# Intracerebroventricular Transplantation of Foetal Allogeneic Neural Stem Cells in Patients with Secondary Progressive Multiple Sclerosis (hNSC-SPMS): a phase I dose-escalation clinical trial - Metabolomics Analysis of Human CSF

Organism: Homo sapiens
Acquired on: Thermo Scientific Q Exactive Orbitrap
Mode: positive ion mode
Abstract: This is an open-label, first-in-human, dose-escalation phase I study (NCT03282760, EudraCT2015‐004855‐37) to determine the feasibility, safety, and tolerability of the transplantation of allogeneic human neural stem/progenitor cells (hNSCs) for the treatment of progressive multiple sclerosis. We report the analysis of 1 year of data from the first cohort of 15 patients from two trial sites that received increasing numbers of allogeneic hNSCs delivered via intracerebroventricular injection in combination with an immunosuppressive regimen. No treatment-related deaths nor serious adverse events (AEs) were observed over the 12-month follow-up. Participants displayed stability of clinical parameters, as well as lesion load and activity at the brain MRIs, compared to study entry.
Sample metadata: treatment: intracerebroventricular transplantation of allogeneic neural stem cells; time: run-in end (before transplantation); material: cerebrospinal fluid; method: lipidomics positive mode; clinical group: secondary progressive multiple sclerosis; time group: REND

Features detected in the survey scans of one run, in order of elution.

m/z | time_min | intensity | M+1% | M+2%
429.2399 | 2.53 | 1.4e5 | - | -
581.1024 | 2.53 | 1.3e5 | - | -
658.2022 | 2.53 | 1.3e5 | - | -
700.2526 | 2.53 | 8.8e4 | 59 | -
563.1646 | 2.53 | 7.1e4 | - | -
567.1238 | 2.53 | 6.7e4 | - | -
696.1375 | 2.53 | 5.6e4 | - | -
639.1612 | 2.53 | 4.8e4 | - | -
450.0966 | 2.53 | 4.5e4 | - | -
651.1442 | 2.55 | 1.7e5 | - | -
772.2903 | 2.55 | 1.6e5 | 69 | -
652.1451 | 2.55 | 1.4e5 | - | -
912.1954 | 2.55 | 9.7e4 | 74 | -
840.1559 | 2.55 | 9.2e4 | 73 | 62
729.1494 | 2.55 | 7.8e4 | - | -
261.1484 | 2.55 | 7.5e4 | - | -
492.4049 | 2.55 | 6.9e4 | - | -
478.1776 | 2.55 | 5.6e4 | - | -
464.3733 | 2.55 | 4.6e4 | - | -
695.0953 | 2.57 | 1.3e5 | 48 | -
673.1127 | 2.57 | 7.6e4 | - | -
259.1904 | 2.57 | 7.1e4 | - | -
454.2928 | 2.57 | 4.1e4 | - | -
190.0498 | 2.57 | 4.0e4 | - | -
495.2695 | 2.57 | 2.6e4 | - | -
436.3421 | 2.59 | 7.8e4 | - | -
450.3409 | 2.61 | 1.3e5 | - | -
411.0939 | 2.61 | 1.0e5 | 38 | -
508.1898 | 2.61 | 5.8e4 | - | -
247.0040 | 2.63 | 8.8e4 | - | -
729.1867 | 2.63 | 7.2e4 | - | -
312.3260 | 2.63 | 6.8e4 | - | -
669.1539 | 2.65 | 1.9e5 | 62 | 45
924.2691 | 2.65 | 7.9e4 | 86 | -
965.2964 | 2.65 | 7.0e4 | 90 | 81
247.1666 | 2.65 | 3.1e4 | - | -
321.3152 | 2.67 | 1.4e5 | - | -
647.1651 | 2.67 | 8.1e4 | - | -
396.3947 | 2.67 | 4.5e4 | - | -
671.2442 | 2.67 | 2.9e4 | - | -
782.1885 | 2.70 | 2.9e5 | 59 | 26
741.1952 | 2.70 | 1.1e5 | 74 | -
797.1607 | 2.70 | 9.9e4 | 69 | 80
821.2161 | 2.70 | 5.8e4 | 59 | -
262.9817 | 2.70 | 5.3e4 | - | -
633.1924 | 2.70 | 5.1e4 | - | -
368.4250 | 2.70 | 4.1e4 | - | -
728.1431 | 2.70 | 3.6e4 | - | -
441.2969 | 2.70 | 2.8e4 | - | -
635.1509 | 2.70 | 2.4e4 | - | -
416.2153 | 2.70 | 2.4e4 | - | -
185.1287 | 2.70 | 2.2e4 | - | -
344.9850 | 2.70 | 2.2e4 | - | -
406.1383 | 2.70 | 2.0e4 | - | -
780.1900 | 2.72 | 1.9e5 | - | -
419.3154 | 2.72 | 1.5e5 | 35 | -
171.1129 | 2.72 | 2.1e4 | - | -
206.1752 | 2.72 | 2.1e4 | - | -
614.1640 | 2.74 | 6.1e4 | - | -
273.1673 | 2.74 | 2.8e4 | - | -
477.3682 | 2.74 | 2.4e4 | - | -
598.2001 | 2.74 | 2.4e4 | - | -
153.1024 | 2.74 | 2.1e4 | - | -
366.3733 | 2.76 | 1.3e5 | 25 | -
760.5846 | 2.76 | 7.9e4 | - | -
746.1527 | 2.76 | 7.4e4 | 70 | 25
433.3315 | 2.76 | 4.8e4 | - | -
521.1835 | 2.76 | 3.9e4 | - | -
261.1307 | 2.76 | 2.3e4 | - | -
155.1179 | 2.76 | 1.9e4 | - | -
803.2065 | 2.78 | 1.0e5 | 63 | 52
745.1532 | 2.78 | 8.8e4 | - | -
767.1359 | 2.78 | 6.9e4 | 63 | 55
473.2649 | 2.78 | 5.3e4 | - | -
583.2072 | 2.78 | 2.6e4 | - | -
168.1132 | 2.78 | 1.7e4 | - | -
757.2556 | 2.80 | 3.0e5 | 65 | 47
711.4939 | 2.80 | 7.0e4 | - | -
496.4205 | 2.80 | 1.6e4 | - | -
912.1972 | 2.83 | 1.3e5 | 72 | 58
953.2235 | 2.83 | 9.0e4 | 90 | 78
340.3578 | 2.83 | 3.6e4 | - | -
154.0976 | 2.83 | 2.0e4 | - | -
468.3899 | 2.83 | 2.0e4 | - | -
447.3470 | 2.85 | 1.7e5 | 30 | -
505.4002 | 2.85 | 5.0e4 | - | -
469.3292 | 2.85 | 2.9e4 | - | -
459.2854 | 2.85 | 1.9e4 | - | -
686.1840 | 2.89 | 9.8e4 | - | -
685.1862 | 2.89 | 8.9e4 | - | -
687.1837 | 2.89 | 7.6e4 | 59 | -
208.1334 | 2.89 | 1.5e4 | - | -
595.1369 | 2.91 | 1.7e5 | 53 | 36
965.2965 | 2.91 | 1.3e5 | 88 | 80
924.2697 | 2.91 | 9.9e4 | - | -
925.2705 | 2.91 | 9.5e4 | 86 | 50
707.1693 | 2.91 | 7.0e4 | - | -
655.1943 | 2.91 | 5.0e4 | 54 | 50
709.1676 | 2.91 | 3.4e4 | - | -
721.5068 | 2.94 | 2.0e5 | 52 | -
790.2473 | 2.94 | 4.8e4 | - | -
222.1241 | 2.94 | 2.9e4 | - | -
782.5694 | 2.96 | 4.4e4 | - | -
852.2289 | 2.98 | 9.8e4 | 81 | 65
893.2566 | 2.98 | 7.7e4 | 89 | 63
263.1343 | 2.98 | 7.3e4 | - | -
167.0486 | 2.98 | 3.3e4 | - | -
551.6324 | 2.98 | 2.9e4 | - | -
166.0516 | 2.98 | 2.4e4 | - | -
519.3436 | 2.98 | 2.1e4 | - | -
242.1237 | 2.98 | 1.9e4 | - | -
221.1235 | 3.00 | 2.6e5 | - | -
177.0436 | 3.00 | 1.7e5 | - | -
161.0659 | 3.00 | 1.6e5 | - | -
199.9992 | 3.00 | 1.4e5 | - | -
204.1139 | 3.00 | 1.3e5 | 18 | -
199.0013 | 3.00 | 9.5e4 | - | -
394.3464 | 3.00 | 4.1e4 | - | -
260.0808 | 3.00 | 3.8e4 | - | -
227.1061 | 3.00 | 2.8e4 | - | -
222.0051 | 3.00 | 2.6e4 | - | -
284.0466 | 3.00 | 2.6e4 | - | -
265.1751 | 3.00 | 1.7e4 | - | -
201.0973 | 3.02 | 4.2e4 | - | -
199.0756 | 3.02 | 4.0e4 | - | -
203.0933 | 3.02 | 2.5e4 | - | -
200.0233 | 3.02 | 2.3e4 | - | -
285.2426 | 3.02 | 1.9e4 | - | -
226.1093 | 3.02 | 1.8e4 | - | -
183.0480 | 3.02 | 1.6e4 | - | -
342.0714 | 3.04 | 6.8e4 | - | -
347.1215 | 3.04 | 6.4e4 | - | -
185.0859 | 3.04 | 4.5e4 | - | -
285.0666 | 3.04 | 2.7e4 | - | -
183.0117 | 3.04 | 2.3e4 | - | -
300.0244 | 3.04 | 2.3e4 | - | -
240.9866 | 3.04 | 2.3e4 | - | -
227.0563 | 3.04 | 1.9e4 | - | -
368.0717 | 3.04 | 1.7e4 | - | -
320.0577 | 3.04 | 1.7e4 | - | -
331.1069 | 3.04 | 1.6e4 | - | -
490.3162 | 3.04 | 1.6e4 | - | -
760.5851 | 3.07 | 1.4e5 | 50 | -
326.0938 | 3.07 | 8.8e4 | 36 | 30
221.0872 | 3.07 | 4.9e4 | - | -
247.1140 | 3.07 | 4.8e4 | - | -
322.9901 | 3.07 | 3.5e4 | - | -
160.0168 | 3.07 | 3.3e4 | - | -
198.9892 | 3.07 | 3.0e4 | - | -
180.9784 | 3.07 | 2.9e4 | - | -
325.0234 | 3.07 | 2.8e4 | - | -
282.0137 | 3.07 | 2.3e4 | - | -
277.0083 | 3.07 | 2.2e4 | - | -
201.1085 | 3.07 | 2.1e4 | - | -
271.2268 | 3.07 | 1.9e4 | - | -
361.0416 | 3.07 | 1.8e4 | - | -
260.1171 | 3.09 | 3.0e5 | 12 | -
361.1022 | 3.09 | 1.3e5 | 24 | -
158.0127 | 3.09 | 8.9e4 | - | -
303.0777 | 3.09 | 8.5e4 | 29 | 31
179.0766 | 3.09 | 5.6e4 | - | -
184.0569 | 3.09 | 3.8e4 | - | -
221.0987 | 3.09 | 3.3e4 | - | -
258.9978 | 3.09 | 2.6e4 | - | -
206.0276 | 3.09 | 2.2e4 | - | -
297.2427 | 3.09 | 1.9e4 | - | -
345.1247 | 3.11 | 2.4e5 | 37 | -
205.1106 | 3.11 | 1.9e5 | 8 | -
241.0360 | 3.11 | 6.8e4 | - | -
220.0946 | 3.11 | 6.6e4 | - | -
177.0800 | 3.11 | 6.0e4 | - | -
367.0703 | 3.11 | 5.6e4 | - | -
383.0476 | 3.11 | 4.5e4 | - | -
261.1551 | 3.11 | 3.9e4 | - | -
139.9880 | 3.11 | 3.6e4 | - | -
202.1290 | 3.11 | 2.9e4 | - | -
266.1449 | 3.11 | 2.8e4 | - | -
158.9726 | 3.11 | 2.8e4 | - | -
187.0565 | 3.11 | 2.7e4 | - | -
317.0223 | 3.11 | 2.5e4 | - | -
161.0408 | 3.11 | 2.4e4 | - | -
244.1146 | 3.11 | 2.4e4 | - | -
377.0797 | 3.11 | 2.3e4 | - | -
186.0857 | 3.11 | 2.2e4 | - | -
197.1287 | 3.11 | 1.9e4 | - | -
141.9835 | 3.11 | 1.9e4 | - | -
217.0750 | 3.11 | 1.9e4 | - | -
338.9679 | 3.11 | 1.7e4 | - | -
146.1177 | 3.11 | 1.7e4 | - | -
218.1066 | 3.13 | 9.3e4 | - | -
319.0554 | 3.13 | 7.8e4 | - | -
237.1011 | 3.13 | 6.1e4 | - | -
158.0490 | 3.13 | 5.4e4 | - | -
200.9968 | 3.13 | 4.0e4 | - | -
223.1212 | 3.13 | 3.9e4 | - | -
140.9858 | 3.13 | 3.7e4 | - | -
219.0542 | 3.13 | 3.2e4 | - | -
163.0636 | 3.13 | 2.7e4 | - | -
228.0829 | 3.13 | 2.3e4 | - | -
348.0988 | 3.13 | 2.2e4 | - | -
610.1844 | 3.13 | 2.1e4 | - | -
155.1180 | 3.13 | 1.4e4 | - | -
159.0329 | 3.15 | 8.8e4 | - | -
301.0449 | 3.15 | 6.5e4 | - | -
614.5720 | 3.15 | 2.2e4 | - | -
162.0666 | 3.15 | 2.1e4 | - | -
265.1682 | 3.17 | 9.3e4 | - | -
303.1140 | 3.17 | 3.7e4 | - | -
195.0542 | 3.17 | 3.2e4 | - | -
279.1118 | 3.17 | 3.2e4 | - | -
221.1599 | 3.17 | 2.8e4 | - | -
181.0147 | 3.17 | 2.0e4 | - | -
721.5069 | 3.20 | 2.4e5 | 51 | 13
750.5585 | 3.20 | 1.1e5 | 48 | -
680.4806 | 3.20 | 6.3e4 | - | -
764.5740 | 3.20 | 5.1e4 | - | -
906.2596 | 3.20 | 4.4e4 | - | -
216.0909 | 3.20 | 4.3e4 | - | -
200.0959 | 3.20 | 4.1e4 | - | -
239.1260 | 3.20 | 3.1e4 | - | -
237.0647 | 3.20 | 2.3e4 | - | -
303.0526 | 3.20 | 2.3e4 | - | -
179.0478 | 3.20 | 2.2e4 | - | -
512.5041 | 3.22 | 7.5e4 | - | -
218.0325 | 3.22 | 5.3e4 | - | -
205.0672 | 3.22 | 2.9e4 | - | -
280.1513 | 3.22 | 2.5e4 | - | -
224.0979 | 3.22 | 2.3e4 | - | -
358.0492 | 3.22 | 2.1e4 | - | -
186.1490 | 3.22 | 1.6e4 | - | -
550.6288 | 3.24 | 1.1e5 | 47 | -
345.0996 | 3.24 | 6.4e4 | - | -
183.0617 | 3.24 | 5.7e4 | - | -
204.0902 | 3.24 | 5.7e4 | - | -
219.0655 | 3.24 | 5.5e4 | - | -
260.1536 | 3.24 | 5.1e4 | - | -
217.1113 | 3.24 | 3.4e4 | - | -
203.0933 | 3.24 | 3.2e4 | - | -
321.0802 | 3.24 | 2.5e4 | - | -
156.0333 | 3.24 | 2.0e4 | - | -
980.2784 | 3.26 | 1.5e5 | 88 | 89
1021.3048 | 3.26 | 1.4e5 | 89 | 82
205.0858 | 3.26 | 3.9e4 | - | -
199.0392 | 3.26 | 3.9e4 | - | -
176.9832 | 3.26 | 3.5e4 | - | -
219.1270 | 3.26 | 3.2e4 | - | -
559.4938 | 3.26 | 2.1e4 | - | -
363.0990 | 3.26 | 2.0e4 | - | -
220.0278 | 3.26 | 1.8e4 | - | -
219.0302 | 3.28 | 1.2e5 | - | -
175.0643 | 3.28 | 8.1e4 | - | -
363.1567 | 3.28 | 4.3e4 | - | -
241.1228 | 3.28 | 3.5e4 | - | -
551.5035 | 3.28 | 3.1e4 | - | -
279.1844 | 3.28 | 3.1e4 | - | -
219.1443 | 3.28 | 2.3e4 | - | -
436.3422 | 3.28 | 1.8e4 | - | -
480.3234 | 3.28 | 1.8e4 | - | -
1055.2981 | 3.30 | 2.5e5 | 98 | 61
1054.2972 | 3.30 | 2.3e5 | - | -
1095.3237 | 3.30 | 1.8e5 | - | -
540.5353 | 3.30 | 9.0e4 | 34 | -
258.1381 | 3.30 | 2.4e4 | - | -
221.1346 | 3.30 | 2.0e4 | - | -
161.0145 | 3.30 | 1.8e4 | - | -
279.1481 | 3.33 | 1.5e5 | - | -
218.0702 | 3.33 | 1.2e5 | - | -
263.1453 | 3.33 | 9.3e4 | - | -
237.1375 | 3.33 | 6.2e4 | - | -
244.0607 | 3.33 | 3.0e4 | - | -
200.0345 | 3.33 | 2.9e4 | - | -
203.0340 | 3.33 | 2.7e4 | - | -
346.1009 | 3.33 | 2.2e4 | - | -
361.0776 | 3.33 | 2.0e4 | - | -
1128.3162 | 3.35 | 2.9e5 | 108 | -
203.0879 | 3.35 | 1.7e5 | - | -
1132.3141 | 3.35 | 1.3e5 | 49 | -
614.5721 | 3.35 | 6.3e4 | - | -
475.1645 | 3.35 | 4.3e4 | - | -
259.0967 | 3.35 | 2.1e4 | - | -
177.0184 | 3.35 | 1.9e4 | - | -
579.5349 | 3.37 | 7.7e4 | - | -
279.1231 | 3.37 | 2.3e4 | - | -
1203.3362 | 3.39 | 2.6e5 | 101 | -
568.5669 | 3.39 | 4.8e4 | - | -
601.4869 | 3.39 | 4.2e4 | - | -
480.9265 | 3.39 | 2.3e4 | - | -
1276.3548 | 3.41 | 1.6e5 | 112 | -
1317.3806 | 3.41 | 8.1e4 | 127 | -
448.9786 | 3.41 | 8.0e4 | - | -
530.9819 | 3.41 | 7.0e4 | - | -
235.1219 | 3.41 | 6.5e4 | - | -
546.9558 | 3.41 | 5.9e4 | - | -
642.6035 | 3.41 | 5.7e4 | - | -
515.0079 | 3.41 | 5.7e4 | - | -
612.9848 | 3.41 | 3.7e4 | - | -
656.5823 | 3.41 | 3.6e4 | - | -
597.0109 | 3.41 | 3.0e4 | - | -
647.4589 | 3.44 | 9.1e4 | - | -
607.5662 | 3.44 | 6.0e4 | - | -
263.0917 | 3.44 | 3.7e4 | - | -
738.5911 | 3.44 | 2.7e4 | - | -
351.0015 | 3.44 | 2.5e4 | - | -
1350.3733 | 3.46 | 1.1e5 | - | -
1354.3724 | 3.46 | 9.2e4 | - | -
423.2142 | 3.46 | 8.6e4 | - | -
684.6135 | 3.46 | 3.6e4 | - | -
366.9756 | 3.46 | 3.2e4 | - | -
203.0627 | 3.46 | 3.1e4 | - | -
277.1689 | 3.46 | 3.1e4 | - | -
468.3898 | 3.46 | 2.3e4 | - | -
1424.3900 | 3.48 | 7.5e4 | 131 | -
457.1537 | 3.48 | 2.1e4 | - | -
255.1032 | 3.48 | 1.9e4 | - | -
660.6140 | 3.50 | 1.4e5 | 50 | -
239.0758 | 3.50 | 3.6e4 | - | -
266.1198 | 3.50 | 2.4e4 | - | -
236.0726 | 3.52 | 3.4e4 | - | -
685.6361 | 3.52 | 2.9e4 | - | -
221.0447 | 3.52 | 2.2e4 | - | -
706.2106 | 3.54 | 1.9e4 | - | -
381.2977 | 3.54 | 1.4e4 | - | -
727.6815 | 3.57 | 6.9e4 | 56 | -
740.6763 | 3.57 | 3.8e4 | - | -
657.6043 | 3.57 | 2.2e4 | - | -
424.3635 | 3.57 | 1.7e4 | - | -
441.2249 | 3.59 | 1.8e5 | - | -
489.2250 | 3.59 | 9.7e4 | - | -
400.1811 | 3.59 | 7.6e4 | - | -
674.6294 | 3.59 | 4.6e4 | 49 | -
471.2144 | 3.59 | 4.0e4 | - | -
381.1672 | 3.61 | 1.7e5 | - | -
768.7073 | 3.61 | 6.3e4 | - | -
316.9204 | 3.61 | 3.0e4 | - | -
424.2175 | 3.61 | 2.6e4 | - | -
433.0047 | 3.63 | 6.2e4 | - | -
804.7107 | 3.63 | 5.4e4 | 68 | 39
782.7230 | 3.63 | 4.6e4 | - | -
964.7386 | 3.63 | 3.6e4 | - | -
453.2248 | 3.63 | 2.7e4 | - | -
559.4938 | 3.63 | 2.6e4 | - | -
769.6738 | 3.65 | 1.2e5 | 59 | 24
796.7385 | 3.65 | 9.1e4 | 52 | -
822.7542 | 3.65 | 4.6e4 | - | -
394.3461 | 3.65 | 1.9e4 | - | -
185.1286 | 3.65 | 1.6e4 | - | -
157.0972 | 3.65 | 1.3e4 | - | -
483.2720 | 3.68 | 6.9e4 | - | -
810.7538 | 3.68 | 6.4e4 | 56 | -
562.9295 | 3.68 | 3.2e4 | - | -
531.2722 | 3.68 | 2.4e4 | - | -
416.2150 | 3.68 | 2.4e4 | - | -
644.9323 | 3.68 | 1.8e4 | - | -
279.2320 | 3.68 | 1.5e4 | - | -
284.9724 | 3.70 | 1.7e5 | - | -
824.7697 | 3.70 | 7.7e4 | 59 | -
464.9527 | 3.70 | 6.1e4 | - | -
202.9694 | 3.70 | 5.6e4 | - | -
226.1802 | 3.70 | 4.4e4 | - | -
876.8003 | 3.70 | 4.0e4 | - | -
902.8158 | 3.70 | 3.9e4 | 73 | -
850.7851 | 3.70 | 3.4e4 | - | -
838.7856 | 3.70 | 3.3e4 | - | -
694.9876 | 3.70 | 2.5e4 | - | -
679.0136 | 3.70 | 1.9e4 | - | -
671.2439 | 3.70 | 1.6e4 | - | -
493.4082 | 3.70 | 1.5e4 | - | -
300.9464 | 3.72 | 7.9e4 | - | -
192.1099 | 3.72 | 5.8e4 | - | -
442.2283 | 3.72 | 5.7e4 | - | -
968.7695 | 3.72 | 5.4e4 | 67 | -
852.8003 | 3.72 | 4.1e4 | - | -
382.1707 | 3.72 | 4.1e4 | - | -
218.9434 | 3.72 | 3.5e4 | - | -
490.2285 | 3.72 | 3.3e4 | - | -
136.9402 | 3.72 | 2.4e4 | - | -
382.9495 | 3.72 | 2.4e4 | - | -
575.1054 | 3.72 | 1.8e4 | - | -
208.1334 | 3.72 | 1.3e4 | - | -
184.1332 | 3.72 | 1.1e4 | - | -
169.1336 | 3.74 | 1.2e4 | - | -
299.1642 | 3.76 | 6.0e4 | - | -
880.8319 | 3.76 | 3.1e4 | - | -
311.3138 | 3.76 | 2.1e4 | - | -
373.0798 | 3.76 | 1.4e4 | - | -
171.1379 | 3.76 | 1.2e4 | - | -
288.0659 | 3.76 | 1.1e4 | - | -
972.8986 | 3.78 | 6.7e4 | 80 | 38
643.3462 | 3.78 | 3.0e4 | - | -
312.3261 | 3.78 | 2.5e4 | - | -
202.1801 | 3.78 | 1.8e4 | - | -
399.3467 | 3.78 | 1.7e4 | - | -
432.2372 | 3.81 | 1.6e4 | - | -
937.8608 | 3.83 | 9.3e4 | 84 | 37
367.3764 | 3.83 | 1.6e4 | - | -
256.0459 | 3.83 | 1.5e4 | - | -
490.3164 | 3.85 | 3.5e4 | - | -
450.2489 | 3.85 | 2.5e4 | - | -
1116.9958 | 3.85 | 2.4e4 | 91 | -
198.1853 | 3.85 | 1.8e4 | - | -
